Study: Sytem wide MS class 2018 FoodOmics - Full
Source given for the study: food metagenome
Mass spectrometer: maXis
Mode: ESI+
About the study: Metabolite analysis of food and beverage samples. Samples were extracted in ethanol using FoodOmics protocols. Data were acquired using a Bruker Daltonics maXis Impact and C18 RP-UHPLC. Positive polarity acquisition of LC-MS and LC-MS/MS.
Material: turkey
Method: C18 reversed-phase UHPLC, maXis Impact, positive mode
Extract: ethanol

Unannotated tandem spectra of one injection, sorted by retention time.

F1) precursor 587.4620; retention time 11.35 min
584.4794 6
585.5262 7
587.4599 100

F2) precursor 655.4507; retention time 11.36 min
321.2380 9
587.4625 100
588.4633 45
589.4692 16

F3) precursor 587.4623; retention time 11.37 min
585.4725 8
585.5236 4
587.4623 100

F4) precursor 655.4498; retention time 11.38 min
115.0863 7
319.2177 4
321.2362 5
586.5197 5
587.4635 100
588.4665 49
589.4672 9

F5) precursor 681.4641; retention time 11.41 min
613.4782 100
614.4800 44
615.4793 11

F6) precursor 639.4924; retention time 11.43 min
115.0831 3
283.2640 2
311.2953 1
361.2655 2
385.3002 2
639.4933 100

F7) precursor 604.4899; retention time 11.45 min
348.2463 8
601.5186 7
602.5339 5
604.4878 100

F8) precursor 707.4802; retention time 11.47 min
90.9758 4
639.4917 100
640.4975 59
641.5018 17

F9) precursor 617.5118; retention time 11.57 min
264.2667 40
455.9831 20
477.9833 33
540.0024 77
558.0028 23
614.4316 20
614.4828 100
614.5427 26
615.4890 44
617.5090 76

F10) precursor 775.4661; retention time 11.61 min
639.4926 100
640.4965 45
641.4944 10

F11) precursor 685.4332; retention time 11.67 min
547.4686 1
685.4332 100

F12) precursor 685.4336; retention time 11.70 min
685.4335 100

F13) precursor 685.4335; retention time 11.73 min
685.4333 100

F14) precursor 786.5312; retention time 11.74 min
123.0907 13
124.0858 100
125.0827 23
551.3276 6
607.3922 6
663.4486 6

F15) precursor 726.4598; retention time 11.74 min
685.4330 100
686.4365 52
687.4398 11

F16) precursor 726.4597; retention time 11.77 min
685.4335 100
686.4371 52
687.4391 11

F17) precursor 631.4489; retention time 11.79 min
137.0665 15
563.4639 100
564.4672 37
565.4688 7
629.5439 6

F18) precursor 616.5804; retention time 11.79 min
115.0859 3
352.2985 2
613.5604 5
614.5487 2
614.6151 2
616.5812 100

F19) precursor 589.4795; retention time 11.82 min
306.2759 5
308.2960 6
309.3235 8
310.3101 56
311.3073 5
327.3346 15
337.2772 5
587.5482 36
589.4801 100

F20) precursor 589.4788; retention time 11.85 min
283.2762 3
309.3241 9
310.3092 61
311.3115 4
327.3329 13
587.5479 31
589.4779 100

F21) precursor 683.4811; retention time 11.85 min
615.4938 100
616.4976 37
617.5000 9

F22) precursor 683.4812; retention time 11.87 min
615.4926 100
616.4958 47
617.4987 9

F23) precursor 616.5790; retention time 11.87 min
115.0868 2
116.0878 2
352.3029 2
477.9785 2
540.0046 2
613.5469 5
616.5822 100

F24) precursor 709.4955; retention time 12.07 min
641.5106 100
642.5135 46
643.5152 11

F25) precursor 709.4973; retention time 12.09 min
641.5100 100
642.5115 41
643.5170 12

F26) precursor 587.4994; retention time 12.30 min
305.2441 3
327.2265 5
328.2332 5
587.4992 100

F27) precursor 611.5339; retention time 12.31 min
115.0858 19
327.2269 100
328.2308 21
351.3013 12
352.2864 5
369.3110 15
370.3152 5
609.4825 49
611.5325 17

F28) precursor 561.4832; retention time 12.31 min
264.2662 6
559.5173 100
561.4852 58

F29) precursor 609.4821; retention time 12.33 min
115.0864 19
327.2261 100
328.2294 14
351.2985 7
352.2870 6
369.3118 6
609.4826 35

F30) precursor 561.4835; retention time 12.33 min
559.3863 4
559.5142 100
561.4841 27

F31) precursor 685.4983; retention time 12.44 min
90.9770 4
137.0706 5
548.4715 4
617.5105 100
618.5175 45
619.5139 8

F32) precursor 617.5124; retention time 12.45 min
455.9867 7
475.9898 6
540.0081 21
558.0278 6
615.5762 20
617.5105 100

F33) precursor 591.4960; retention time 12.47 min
264.2717 4
310.3145 7
588.5450 16
589.4344 6
589.5253 4
591.4947 100

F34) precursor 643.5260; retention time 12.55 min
115.0862 10
116.0715 5
349.2890 3
385.3062 5
386.3010 3
398.3495 2
403.3143 3
640.5741 4
641.5472 11
643.5264 100

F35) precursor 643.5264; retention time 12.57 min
115.0868 7
283.2685 2
349.2849 3
368.2803 3
385.3065 6
403.3169 3
640.5746 4
641.5445 8
643.5258 100

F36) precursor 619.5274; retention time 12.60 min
305.2445 15
337.2702 100
338.2742 25
363.2898 16
393.9719 18
415.9690 11
477.9894 27
540.0049 62
558.0144 21
617.5129 44

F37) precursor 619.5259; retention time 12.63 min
305.2449 7
331.9501 7
337.2704 80
338.2750 16
349.9550 7
393.9736 12
477.9843 15
540.0065 33
558.0158 9
617.5106 100

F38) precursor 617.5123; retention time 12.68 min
313.2728 3
335.2564 2
339.2909 4
361.2686 2
413.9784 2
477.9916 3
540.0044 9
558.0086 2
615.5790 4
617.5110 100

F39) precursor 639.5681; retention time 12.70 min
70.0649 42
115.0863 74
129.1028 56
311.2915 50
349.2862 43
361.2713 32
385.3085 66
397.3397 71
637.5486 43
639.5695 100

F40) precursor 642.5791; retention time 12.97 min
115.0872 8
129.1007 7
252.2677 15
264.2692 100
265.2738 9
282.2776 15
397.3463 7
628.6017 8
639.5663 10
642.5814 93

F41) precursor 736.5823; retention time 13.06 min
164.0094 8
573.4847 5
595.4741 8
668.5949 100
669.5255 9
669.6011 54
670.6053 11
693.4473 6
733.4597 6

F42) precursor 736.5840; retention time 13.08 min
120.9662 19
164.0077 40
573.4893 29
595.4694 49
596.4713 18
668.5962 100
669.5172 16
669.5979 45
693.4454 24
733.4575 32

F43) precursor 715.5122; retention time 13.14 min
571.4648 5
573.4891 100
574.4915 45
575.4950 11

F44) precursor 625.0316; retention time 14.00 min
477.9900 4
540.0052 11
622.0284 100
623.0314 18
